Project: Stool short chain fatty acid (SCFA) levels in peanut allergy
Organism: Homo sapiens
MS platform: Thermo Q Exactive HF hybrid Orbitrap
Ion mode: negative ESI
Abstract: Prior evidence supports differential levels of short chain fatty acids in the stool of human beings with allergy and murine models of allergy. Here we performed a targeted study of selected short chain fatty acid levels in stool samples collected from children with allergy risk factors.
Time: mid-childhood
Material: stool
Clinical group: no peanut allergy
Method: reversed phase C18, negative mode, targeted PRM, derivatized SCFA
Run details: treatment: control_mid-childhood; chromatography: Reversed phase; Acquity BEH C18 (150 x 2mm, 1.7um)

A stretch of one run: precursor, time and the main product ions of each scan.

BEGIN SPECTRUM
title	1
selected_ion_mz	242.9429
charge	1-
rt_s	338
# mz,abundance
174.9549,1.00
146.9598,0.70
118.9653,0.06
61.9872,0.05
END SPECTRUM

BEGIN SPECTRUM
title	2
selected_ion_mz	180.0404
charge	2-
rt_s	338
# mz,abundance
180.0403,0.45
178.0247,0.13
150.0182,0.09
137.0343,1.00
136.9824,0.05
122.0235,0.14
112.9845,0.07
107.0364,0.05
END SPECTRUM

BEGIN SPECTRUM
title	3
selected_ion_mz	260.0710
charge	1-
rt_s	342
# mz,abundance
61.9870,1.00
END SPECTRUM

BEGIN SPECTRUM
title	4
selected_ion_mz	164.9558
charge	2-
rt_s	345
# mz,abundance
136.9309,0.46
96.9680,1.00
96.9585,0.52
78.9576,0.25
END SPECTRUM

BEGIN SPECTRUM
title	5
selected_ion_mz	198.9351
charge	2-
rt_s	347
# mz,abundance
198.9354,0.04
180.0293,0.05
170.9402,0.56
156.0738,0.06
155.0558,0.07
154.9452,0.39
154.0690,0.07
153.0511,0.06
152.0233,0.05
142.9452,1.00
139.0393,0.10
135.0439,0.11
131.0699,0.09
126.9501,0.33
124.9342,0.06
124.0284,0.05
114.9503,0.64
98.9553,0.85
96.9395,0.06
END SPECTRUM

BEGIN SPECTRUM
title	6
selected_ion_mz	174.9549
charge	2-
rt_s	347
# mz,abundance
174.9548,0.09
146.9598,1.00
118.9648,0.22
END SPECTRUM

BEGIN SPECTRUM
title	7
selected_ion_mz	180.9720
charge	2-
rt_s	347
# mz,abundance
180.9726,0.20
136.9822,1.00
112.9842,0.95
92.9924,0.34
92.9184,0.04
END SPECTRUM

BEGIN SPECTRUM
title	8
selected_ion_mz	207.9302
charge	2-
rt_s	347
# mz,abundance
179.9347,0.18
123.9448,0.15
109.8546,0.05
109.8079,0.06
106.9423,0.09
105.6540,0.05
104.9264,0.10
103.9188,1.00
95.2394,0.05
87.9239,0.72
72.9403,0.05
66.3752,0.05
59.9265,0.05
END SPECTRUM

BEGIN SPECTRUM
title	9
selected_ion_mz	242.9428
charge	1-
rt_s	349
# mz,abundance
174.9549,1.00
146.9598,0.67
118.9650,0.06
END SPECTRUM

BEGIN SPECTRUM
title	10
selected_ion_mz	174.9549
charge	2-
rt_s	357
# mz,abundance
174.9548,0.10
146.9598,1.00
118.9648,0.21
END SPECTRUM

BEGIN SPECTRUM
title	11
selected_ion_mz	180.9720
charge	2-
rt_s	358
# mz,abundance
180.9723,0.28
136.9822,1.00
112.9842,0.87
92.9924,0.35
92.9184,0.05
END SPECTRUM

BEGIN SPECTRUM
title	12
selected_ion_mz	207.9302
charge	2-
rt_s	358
# mz,abundance
181.6762,0.07
179.9345,0.24
135.3506,0.05
131.7817,0.06
127.8693,0.06
123.9453,0.17
118.9417,0.09
106.9421,0.08
105.9342,0.15
104.9262,0.16
103.9187,1.00
101.8746,0.06
88.9316,0.06
87.9239,0.96
85.4551,0.06
75.9882,0.06
65.2446,0.06
62.1158,0.05
53.4350,0.05
END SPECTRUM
